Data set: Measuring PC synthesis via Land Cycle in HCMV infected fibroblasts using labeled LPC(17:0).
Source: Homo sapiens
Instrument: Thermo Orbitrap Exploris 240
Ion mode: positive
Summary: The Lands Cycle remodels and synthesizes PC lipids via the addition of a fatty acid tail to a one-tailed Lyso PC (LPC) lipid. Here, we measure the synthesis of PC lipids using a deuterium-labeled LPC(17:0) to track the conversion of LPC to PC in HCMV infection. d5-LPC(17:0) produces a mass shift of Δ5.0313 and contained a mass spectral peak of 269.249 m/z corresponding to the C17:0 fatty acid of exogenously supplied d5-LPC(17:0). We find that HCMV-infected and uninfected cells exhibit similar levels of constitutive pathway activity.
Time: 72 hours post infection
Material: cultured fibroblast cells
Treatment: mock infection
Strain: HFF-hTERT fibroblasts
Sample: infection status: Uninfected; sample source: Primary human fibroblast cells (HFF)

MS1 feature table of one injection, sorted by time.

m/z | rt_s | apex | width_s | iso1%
656.655 | 535 | 5.1e4 | 3 | -
908.259 | 535 | 4.8e4 | 19 | -
445.120 | 535 | 4.7e4 | 10 | -
662.574 | 535 | 4.6e4 | 6 | -
664.588 | 535 | 1.9e5 | 6 | 63
861.711 | 535 | 1.2e5 | 14 | -
748.681 | 535 | 1.0e5 | 5 | -
537.523 | 535 | 1.0e5 | 3 | -
736.681 | 535 | 9.2e4 | 7 | -
584.566 | 535 | 9.1e4 | 5 | 58
332.321 | 535 | 6.1e4 | 4 | -
295.190 | 535 | 4.2e4 | 8 | -
775.746 | 536 | 4.2e5 | 4 | 62
619.602 | 536 | 2.4e5 | 4 | 38
652.588 | 536 | 2.0e5 | 6 | -
624.558 | 536 | 1.8e5 | 4 | 38
703.697 | 536 | 1.6e5 | 4 | -
657.543 | 536 | 1.6e5 | 6 | 41
707.702 | 536 | 1.1e5 | 4 | 41
692.667 | 536 | 9.0e4 | 3 | -
686.585 | 536 | 8.8e4 | 5 | 54
737.686 | 536 | 8.2e4 | 8 | -
721.718 | 536 | 5.5e4 | 3 | -
548.358 | 536 | 4.9e4 | 29 | -
602.447 | 536 | 4.4e4 | 11 | -
467.165 | 536 | 4.2e4 | 10 | -
488.337 | 536 | 4.0e4 | 20 | -
327.289 | 536 | 3.2e5 | 4 | 32
696.608 | 536 | 2.1e5 | 4 | 53
612.608 | 536 | 1.2e5 | 4 | 46
776.652 | 536 | 7.2e4 | 11 | -
462.147 | 536 | 6.1e4 | 32 | -
761.730 | 536 | 5.7e4 | 4 | -
793.757 | 536 | 5.4e4 | 5 | -
669.619 | 536 | 5.0e4 | 5 | -
654.596 | 536 | 4.2e4 | 4 | -
1295.146 | 536 | 4.1e4 | 3 | 105
661.617 | 536 | 3.9e4 | 8 | -
735.734 | 537 | 3.7e5 | 5 | 45
674.625 | 537 | 2.6e5 | 5 | 44
663.534 | 537 | 1.3e5 | 5 | 31
882.694 | 537 | 1.3e5 | 14 | 83
658.579 | 537 | 1.2e5 | 5 | 53
1244.059 | 537 | 1.0e5 | 3 | 80
774.750 | 537 | 9.4e4 | 6 | -
617.549 | 537 | 5.6e4 | 11 | -
824.652 | 537 | 5.3e4 | 6 | -
751.562 | 537 | 5.2e4 | 30 | -
467.221 | 537 | 5.1e4 | 31 | -
692.637 | 537 | 5.0e4 | 3 | -
521.439 | 537 | 4.8e4 | 23 | -
810.637 | 537 | 4.4e4 | 8 | -
1267.150 | 538 | 2.4e5 | 3 | 75
670.635 | 538 | 2.1e5 | 4 | 56
840.702 | 538 | 1.6e5 | 8 | -
755.502 | 538 | 1.4e5 | 4 | -
657.585 | 538 | 1.2e5 | 14 | -
677.486 | 538 | 9.9e4 | 4 | -
628.587 | 538 | 9.5e4 | 5 | -
1211.110 | 538 | 9.3e4 | 3 | 73
1009.805 | 538 | 9.0e4 | 4 | 81
704.505 | 538 | 8.5e4 | 4 | -
534.525 | 538 | 8.3e4 | 4 | -
277.180 | 538 | 8.1e4 | 8 | -
757.692 | 538 | 6.3e4 | 4 | -
858.686 | 538 | 5.4e4 | 11 | -
695.613 | 538 | 5.1e4 | 6 | -
763.729 | 538 | 4.4e4 | 9 | -
462.265 | 538 | 4.1e4 | 13 | -
531.461 | 538 | 3.9e4 | 9 | -
635.501 | 538 | 4.4e5 | 5 | 44
687.515 | 538 | 3.4e5 | 4 | 53
742.673 | 538 | 3.0e5 | 4 | 52
597.545 | 538 | 2.4e5 | 4 | 43
826.667 | 538 | 1.2e5 | 18 | -
894.695 | 538 | 1.1e5 | 11 | 76
749.486 | 538 | 8.4e4 | 4 | -
679.431 | 538 | 7.5e4 | 4 | -
685.517 | 538 | 7.0e4 | 3 | -
780.552 | 538 | 5.9e4 | 4 | -
803.671 | 538 | 5.7e4 | 14 | -
854.663 | 538 | 5.6e4 | 4 | -
888.730 | 538 | 5.2e4 | 17 | -
824.698 | 538 | 4.8e4 | 11 | -
765.644 | 538 | 4.4e4 | 20 | -
766.654 | 539 | 7.3e4 | 11 | -
907.686 | 539 | 5.4e4 | 9 | -
777.655 | 539 | 3.9e4 | 4 | -
839.698 | 540 | 2.2e5 | 11 | -
663.648 | 540 | 7.7e4 | 8 | -
819.722 | 540 | 1.8e5 | 11 | 21
844.680 | 540 | 1.3e5 | 15 | 53
802.666 | 540 | 1.3e5 | 14 | -
676.660 | 540 | 6.5e4 | 4 | -
843.731 | 541 | 4.0e5 | 13 | 56
603.533 | 541 | 1.7e5 | 4 | 38
563.540 | 541 | 1.0e5 | 5 | 38
682.671 | 541 | 9.2e4 | 4 | 45
887.726 | 541 | 7.2e4 | 14 | -
784.667 | 541 | 6.2e4 | 5 | -
